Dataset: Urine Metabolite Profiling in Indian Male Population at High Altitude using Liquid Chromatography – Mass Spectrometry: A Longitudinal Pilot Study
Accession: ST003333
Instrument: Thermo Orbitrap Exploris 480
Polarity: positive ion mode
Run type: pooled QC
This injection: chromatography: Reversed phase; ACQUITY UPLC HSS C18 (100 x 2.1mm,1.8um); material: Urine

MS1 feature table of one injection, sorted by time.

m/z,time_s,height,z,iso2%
286.1286,254,2.9e6,-,-
400.1605,254,2.9e6,-,-
226.3702,254,2.9e6,-,-
278.1057,254,2.8e6,-,-
419.1663,254,2.7e6,-,-
163.1230,254,2.7e6,-,-
157.0720,254,2.7e6,-,-
690.3128,254,2.5e6,2,-
334.1861,255,2.1e7,1,-
661.8020,255,2.0e7,2,-
219.1128,255,1.3e7,-,-
121.0284,255,1.2e7,1,-
316.1755,255,6.3e6,-,-
176.1070,255,5.8e6,-,-
220.1543,255,4.8e6,-,-
158.0964,255,3.0e6,-,-
370.1133,255,2.5e6,-,-
205.0962,256,1.3e7,-,-
330.0820,256,1.2e7,1,-
508.2291,256,6.7e6,-,-
273.1446,256,5.7e6,-,-
328.1867,256,5.0e6,-,-
215.1390,256,5.0e6,-,-
367.1501,256,4.6e6,-,-
393.1690,256,4.2e6,-,-
396.1865,256,3.9e6,-,-
193.0972,256,3.8e6,-,-
635.2888,256,3.5e6,-,-
438.1966,256,3.4e6,-,-
355.1865,256,3.2e6,-,-
245.1496,257,1.2e7,1,-
633.8014,257,1.1e7,2,-
197.1284,257,1.0e7,-,-
356.1341,257,7.5e6,-,-
195.1128,257,6.7e6,-,-
216.1230,257,5.5e6,-,-
299.1238,257,5.3e6,-,-
442.2075,257,4.9e6,1,-
319.1744,257,3.1e6,-,-
337.0587,257,2.5e6,-,-
427.2442,257,2.5e6,-,-
179.0736,257,2.4e6,-,-
332.1704,258,1.5e7,1,17
296.1353,258,1.3e7,-,-
301.0853,258,7.0e6,1,-
346.1134,258,6.6e6,-,-
170.0812,258,6.6e6,-,-
503.2137,258,5.6e6,1,-
314.0919,258,5.2e6,-,-
348.1476,258,3.4e6,-,-
485.2034,258,3.0e6,-,-
562.2030,259,1.9e7,-,-
437.1921,259,1.0e7,-,-
533.1765,259,1.0e7,-,-
215.0914,259,5.8e6,-,-
508.2403,259,5.2e6,-,-
423.2129,259,3.4e6,-,-
195.0651,259,3.2e6,-,-
290.1598,259,3.1e6,-,-
344.2068,260,1.9e7,1,-
144.0808,260,1.5e7,1,-
182.0812,260,1.3e7,-,-
118.0651,260,1.1e7,-,-
287.1602,260,1.0e7,-,-
409.1873,260,1.0e7,1,-
197.0669,260,9.7e6,-,-
581.2340,260,7.7e6,1,-
160.0757,260,4.2e6,-,-
577.2029,260,4.1e6,-,-
189.0681,260,3.8e6,-,-
226.3719,260,3.3e6,-,-
206.0944,260,3.2e6,-,-
282.1448,260,3.1e6,-,-
673.1807,260,3.1e6,-,-
196.0967,260,3.0e6,-,-
769.2708,260,2.9e6,-,-
451.2190,260,2.9e6,-,-
270.1925,260,2.8e6,-,-
549.1716,261,2.2e7,1,-
513.2081,261,1.9e7,1,16
170.0601,261,1.7e7,-,-
670.2175,261,1.7e7,1,-
262.0380,261,1.1e7,1,-
726.8334,261,7.1e6,2,-
466.1280,261,6.6e6,-,-
132.0808,261,4.1e6,-,-
169.0495,261,3.8e6,-,-
130.0650,261,3.7e6,-,-
143.0729,261,3.3e6,-,-
311.1237,261,3.0e6,-,-
484.1750,262,1.3e7,1,-
327.1551,262,1.2e7,-,-
280.0850,262,1.0e7,1,9
262.0744,262,6.4e6,-,-
688.2642,262,5.9e6,-,-
369.1506,262,5.4e6,-,-
657.1858,262,5.3e6,-,-
280.1214,262,4.8e6,-,-
625.2603,262,4.4e6,1,-
183.1128,262,4.4e6,-,-
